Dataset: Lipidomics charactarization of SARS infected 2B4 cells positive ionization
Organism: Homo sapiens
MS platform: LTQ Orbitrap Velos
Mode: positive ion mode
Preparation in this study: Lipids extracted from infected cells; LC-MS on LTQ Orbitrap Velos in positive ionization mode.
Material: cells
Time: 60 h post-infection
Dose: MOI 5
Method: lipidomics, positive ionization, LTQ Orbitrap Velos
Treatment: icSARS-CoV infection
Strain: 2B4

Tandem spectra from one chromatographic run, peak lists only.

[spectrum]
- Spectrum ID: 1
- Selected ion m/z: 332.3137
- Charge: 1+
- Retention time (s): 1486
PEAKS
118.116, 2
122.034, 100
177.138, 3
195.106, 4
196.175, 8
234.185, 2
258.302, 2
261.213, 2
262.222, 3
270.312, 2
271.288, 2
274.204, 3
275.256, 7
276.155, 7
284.271, 64
285.261, 4
296.318, 6
297.220, 7
304.205, 3
313.302, 5
314.284, 71
315.210, 22

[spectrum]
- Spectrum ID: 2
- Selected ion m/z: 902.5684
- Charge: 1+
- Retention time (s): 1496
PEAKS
259.147, 4
477.517, 3
492.424, 4
511.334, 5
526.544, 3
610.458, 3
619.418, 6
642.616, 4
650.530, 5
661.447, 3
674.490, 4
690.428, 4
698.388, 3
708.828, 3
735.723, 6
761.541, 4
779.594, 3
825.341, 3
839.487, 3
846.424, 14
858.719, 8
860.699, 3
866.608, 19
867.619, 8
884.572, 100
885.766, 20
890.812, 6
893.885, 4

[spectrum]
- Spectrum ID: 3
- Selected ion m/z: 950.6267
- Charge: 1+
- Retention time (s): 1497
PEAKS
235.145, 4
309.308, 4
386.213, 3
417.335, 13
419.215, 8
420.392, 4
475.073, 4
476.352, 5
516.464, 3
682.320, 4
690.526, 12
708.529, 4
765.597, 8
803.371, 12
807.500, 8
821.500, 12
829.605, 4
840.567, 4
889.870, 6
890.716, 17
897.711, 7
904.520, 5
906.603, 5
914.666, 5
915.611, 14
932.666, 49
933.666, 100
934.382, 6

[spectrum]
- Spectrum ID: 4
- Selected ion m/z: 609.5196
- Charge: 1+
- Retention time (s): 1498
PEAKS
141.061, 11
145.081, 5
155.166, 13
169.078, 15
171.166, 5
173.058, 5
183.178, 9
185.084, 6
197.108, 5
199.136, 5
211.107, 4
213.189, 5
225.153, 38
263.244, 17
281.187, 100
285.192, 5
293.178, 20
311.241, 9
353.324, 4
355.018, 30
367.296, 14
369.263, 17
497.231, 7
535.109, 4
553.342, 28
573.474, 13
591.428, 25
592.408, 13

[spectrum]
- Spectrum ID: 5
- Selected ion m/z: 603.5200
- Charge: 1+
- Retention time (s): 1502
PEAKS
145.058, 9
147.012, 9
163.078, 19
164.104, 11
175.093, 11
189.094, 11
201.147, 9
239.161, 23
240.169, 20
263.186, 13
265.200, 28
271.184, 13
272.181, 17
289.201, 18
290.199, 24
313.274, 10
314.233, 11
319.230, 12
320.222, 12
321.250, 9
328.227, 9
345.260, 60
346.250, 100
347.273, 36
528.481, 18
529.478, 15
547.439, 13
585.461, 11

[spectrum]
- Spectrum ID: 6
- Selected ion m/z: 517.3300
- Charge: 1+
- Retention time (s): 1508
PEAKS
403.203, 2
404.206, 7
405.203, 5
459.319, 14
460.288, 100
461.220, 86
461.855, 5

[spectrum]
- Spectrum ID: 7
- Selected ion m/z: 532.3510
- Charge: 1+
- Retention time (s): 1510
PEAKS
268.247, 5
270.192, 4
271.311, 2
291.140, 5
391.287, 4
410.301, 2
411.241, 5
418.280, 3
420.165, 4
473.341, 3
474.270, 16
475.260, 25
476.267, 100
477.348, 5
486.417, 7
497.297, 6
504.437, 2
513.442, 6
514.375, 21
515.295, 15

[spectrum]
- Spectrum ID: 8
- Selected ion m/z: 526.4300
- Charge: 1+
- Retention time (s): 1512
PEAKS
195.155, 2
270.331, 15
271.336, 19
281.205, 3
282.224, 3
507.536, 100
508.493, 18

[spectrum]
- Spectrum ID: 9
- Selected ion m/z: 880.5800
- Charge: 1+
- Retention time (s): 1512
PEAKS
184.010, 13
282.929, 21
392.319, 3
556.505, 3
596.511, 4
599.555, 12
601.527, 5
620.639, 8
621.477, 100
622.515, 4
625.433, 5
639.287, 5
681.505, 5
685.617, 3
695.622, 10
714.501, 5
739.652, 3
793.508, 4
820.669, 7
821.630, 3
824.461, 4
836.655, 4
844.675, 14
845.622, 5
852.542, 5
862.571, 94
863.594, 20
864.982, 3

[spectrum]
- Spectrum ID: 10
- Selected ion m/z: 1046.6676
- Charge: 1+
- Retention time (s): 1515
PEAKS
254.295, 9
272.262, 37
282.293, 7
300.241, 16
302.374, 20
339.311, 56
340.244, 7
575.665, 8
660.502, 8
708.427, 13
745.551, 13
754.597, 9
755.729, 8
785.283, 12
797.364, 7
840.286, 7
861.220, 8
873.619, 8
918.364, 8
990.254, 8
990.878, 13
993.687, 7
1000.828, 12
1002.618, 8
1003.330, 12
1011.423, 28
1013.690, 26
1028.650, 100

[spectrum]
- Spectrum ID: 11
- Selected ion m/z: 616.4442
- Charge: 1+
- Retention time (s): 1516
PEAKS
203.093, 7
204.147, 5
265.232, 6
270.235, 9
271.285, 5
289.338, 4
327.242, 36
328.241, 95
329.259, 100
330.296, 30
333.306, 6
341.307, 8
342.297, 7
344.277, 4
392.368, 5
453.416, 5
475.319, 3
481.450, 7
515.442, 16
560.348, 12
563.507, 4
578.442, 4
580.453, 7
581.473, 10
598.370, 50
599.421, 31
607.696, 38
608.521, 4

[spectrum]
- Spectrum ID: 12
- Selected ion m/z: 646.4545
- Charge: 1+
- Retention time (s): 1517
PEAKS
132.066, 83
184.107, 12
341.190, 8
393.124, 6
424.237, 7
437.425, 26
476.381, 8
489.423, 6
505.470, 18
515.444, 11
526.362, 6
548.371, 6
566.302, 12
573.451, 14
586.377, 12
590.318, 44
591.318, 10
600.737, 8
602.431, 8
609.329, 6
610.580, 7
611.413, 21
627.638, 15
628.499, 100
629.436, 85
630.394, 7
637.787, 26
646.460, 46

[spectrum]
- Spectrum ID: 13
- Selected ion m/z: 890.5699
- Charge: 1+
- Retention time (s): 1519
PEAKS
184.028, 4
283.071, 6
286.977, 4
506.265, 6
548.643, 7
566.556, 3
608.594, 3
609.674, 10
610.653, 5
628.627, 5
629.608, 5
630.544, 9
631.532, 14
632.455, 3
649.539, 5
672.282, 3
705.441, 18
792.663, 4
817.630, 4
830.632, 4
834.539, 7
844.717, 4
854.700, 11
855.599, 8
861.741, 7
872.581, 100
873.589, 11
882.347, 3

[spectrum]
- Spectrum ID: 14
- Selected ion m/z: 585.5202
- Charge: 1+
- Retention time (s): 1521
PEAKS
131.019, 7
141.063, 4
155.054, 5
157.055, 7
159.033, 5
171.066, 9
173.066, 4
185.081, 8
187.073, 7
199.096, 5
201.099, 6
203.118, 29
213.082, 7
225.166, 9
241.141, 6
263.213, 7
269.186, 100
271.219, 15
281.190, 26
287.179, 20
297.114, 12
298.203, 19
299.243, 23
343.247, 7
345.269, 4
353.241, 11
529.294, 11
567.403, 9

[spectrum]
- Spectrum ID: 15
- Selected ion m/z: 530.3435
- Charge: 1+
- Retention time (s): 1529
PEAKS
122.010, 7
270.201, 4
271.266, 2
389.238, 7
408.270, 13
409.260, 23
418.299, 2
419.244, 2
456.248, 3
473.252, 34
474.247, 54
475.227, 27
511.499, 6
512.396, 22
513.285, 100

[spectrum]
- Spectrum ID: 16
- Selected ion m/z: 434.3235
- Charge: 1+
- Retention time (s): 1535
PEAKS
109.139, 3
139.041, 3
149.072, 3
151.115, 2
167.089, 3
195.076, 100
195.858, 2
212.112, 3
288.282, 2
377.145, 4
378.159, 21
416.309, 4
417.267, 6

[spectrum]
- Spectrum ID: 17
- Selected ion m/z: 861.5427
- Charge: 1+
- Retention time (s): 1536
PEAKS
183.978, 9
264.939, 3
282.958, 86
283.941, 30
284.959, 19
508.399, 10
509.450, 14
510.442, 7
511.460, 9
577.512, 8
578.631, 12
579.533, 40
592.398, 3
599.575, 9
600.602, 13
601.528, 76
619.620, 8
647.490, 3
675.637, 3
676.541, 15
703.554, 3
743.443, 2
801.612, 51
807.699, 3
815.522, 3
825.672, 14
843.590, 100
844.619, 69

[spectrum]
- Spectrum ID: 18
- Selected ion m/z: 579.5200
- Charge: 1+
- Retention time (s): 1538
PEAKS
123.068, 6
135.034, 8
136.056, 6
137.040, 7
149.043, 7
151.082, 9
163.089, 6
165.104, 7
166.077, 5
221.168, 5
222.222, 5
239.168, 44
240.173, 50
241.158, 15
247.167, 16
248.201, 21
249.179, 7
265.197, 73
266.196, 100
267.189, 35
321.235, 18
322.232, 30
323.218, 17
504.496, 14
505.487, 21
522.666, 6
523.368, 16
561.430, 19

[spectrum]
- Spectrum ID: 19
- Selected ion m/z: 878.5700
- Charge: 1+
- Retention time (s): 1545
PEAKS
184.062, 17
510.501, 8
550.393, 4
568.345, 53
570.389, 12
577.555, 5
579.576, 7
594.399, 5
603.582, 35
605.553, 7
607.855, 4
618.539, 4
638.598, 4
640.413, 5
693.593, 8
712.635, 4
737.707, 4
818.744, 4
819.827, 4
822.471, 4
834.653, 9
842.612, 16
843.606, 13
844.626, 4
850.672, 4
860.582, 100
861.596, 21
862.924, 4

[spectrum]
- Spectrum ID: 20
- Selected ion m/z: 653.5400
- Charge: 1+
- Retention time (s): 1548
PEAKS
145.035, 12
157.038, 11
159.072, 15
161.091, 10
169.039, 12
171.063, 17
173.072, 12
183.076, 14
185.083, 16
187.095, 11
197.096, 11
199.116, 13
201.105, 15
203.134, 10
211.086, 12
213.120, 11
215.140, 11
265.195, 18
267.201, 12
339.262, 21
341.287, 89
342.282, 100
343.266, 20
367.253, 16
368.248, 23
371.267, 29
597.491, 10
635.486, 11

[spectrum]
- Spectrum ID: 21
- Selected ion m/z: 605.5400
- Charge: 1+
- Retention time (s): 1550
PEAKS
135.048, 9
136.099, 5
137.117, 4
149.072, 8
150.058, 4
151.061, 6
152.100, 3
163.036, 4
164.057, 3
165.116, 6
177.094, 3
247.180, 20
248.191, 18
249.178, 5
265.204, 99
266.193, 100
267.199, 31
303.244, 3
304.218, 3
321.241, 23
322.252, 31
323.253, 14
324.285, 3
530.509, 19
531.506, 21
548.499, 4
549.543, 7
587.460, 8

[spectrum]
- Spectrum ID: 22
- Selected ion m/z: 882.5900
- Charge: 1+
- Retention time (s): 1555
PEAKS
184.072, 8
227.140, 4
283.041, 23
286.807, 9
506.229, 5
510.531, 5
577.653, 6
600.488, 6
601.556, 7
603.688, 9
614.308, 5
621.443, 6
622.525, 49
623.537, 32
624.316, 4
627.636, 6
658.570, 5
673.518, 12
697.620, 8
739.931, 4
753.455, 4
822.625, 13
846.038, 6
846.693, 16
847.538, 10
854.649, 6
864.548, 100
865.476, 35

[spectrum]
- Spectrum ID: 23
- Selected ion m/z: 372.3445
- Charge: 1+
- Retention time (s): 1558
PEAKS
129.039, 52
270.226, 100
271.243, 2
283.211, 5
298.256, 2
316.237, 6
354.264, 3
355.190, 2

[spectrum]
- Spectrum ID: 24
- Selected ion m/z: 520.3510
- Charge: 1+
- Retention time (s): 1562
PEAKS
184.091, 6
210.108, 29
211.111, 6
227.222, 7
238.250, 4
264.247, 8
295.104, 13
296.229, 3
338.209, 14
352.315, 8
370.318, 4
377.107, 11
445.314, 4
446.354, 8
451.231, 5
462.316, 4
463.275, 29
464.268, 100
465.325, 11
474.413, 6
483.345, 8
484.428, 4
485.310, 9
489.412, 5
502.441, 78
503.350, 47
511.039, 4
512.003, 4

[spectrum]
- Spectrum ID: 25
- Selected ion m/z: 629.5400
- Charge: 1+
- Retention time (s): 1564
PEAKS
203.142, 4
204.140, 3
269.210, 5
270.191, 6
271.191, 3
341.305, 61
342.295, 100
343.281, 51
344.242, 3
396.315, 2
594.196, 5
612.267, 5
629.549, 4

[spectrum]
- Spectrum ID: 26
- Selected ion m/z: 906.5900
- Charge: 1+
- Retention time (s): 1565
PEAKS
184.063, 11
221.072, 9
235.158, 8
251.140, 13
381.257, 8
431.379, 8
441.387, 10
621.360, 12
622.429, 10
627.482, 15
646.731, 14
668.473, 9
674.530, 12
679.685, 19
689.040, 10
756.781, 10
763.535, 16
769.542, 10
783.511, 11
808.772, 11
821.567, 18
850.621, 19
870.834, 10
874.570, 32
877.612, 21
888.809, 96
889.702, 100
898.348, 14

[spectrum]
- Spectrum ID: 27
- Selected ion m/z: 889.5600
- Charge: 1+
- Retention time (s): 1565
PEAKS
341.366, 4
342.343, 4
343.257, 4
344.221, 3
627.566, 20
628.586, 32
629.553, 100
871.608, 14

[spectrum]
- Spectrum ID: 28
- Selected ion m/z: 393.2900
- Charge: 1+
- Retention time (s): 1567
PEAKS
113.104, 26
114.088, 21
148.961, 45
149.946, 43
151.049, 32
155.067, 5
166.997, 9
167.982, 9
168.973, 11
225.142, 6
260.997, 9
262.111, 18
263.111, 20
279.082, 17
280.099, 51
281.111, 91
319.181, 5
323.179, 5
331.198, 6
336.289, 4
337.186, 100
347.203, 5
348.167, 6
349.162, 38
357.274, 5
365.337, 7
375.255, 35
376.218, 5

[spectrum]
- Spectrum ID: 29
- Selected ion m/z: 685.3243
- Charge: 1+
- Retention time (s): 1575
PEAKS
429.182, 2
430.043, 2
550.395, 6
551.369, 15
622.293, 8
629.326, 4
650.317, 5
667.421, 14
668.327, 100

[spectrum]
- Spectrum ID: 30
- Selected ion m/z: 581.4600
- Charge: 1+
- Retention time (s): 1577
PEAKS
270.252, 100
271.262, 49
337.188, 7
338.167, 3
354.321, 4
371.029, 3
525.305, 13
562.467, 14
563.477, 28
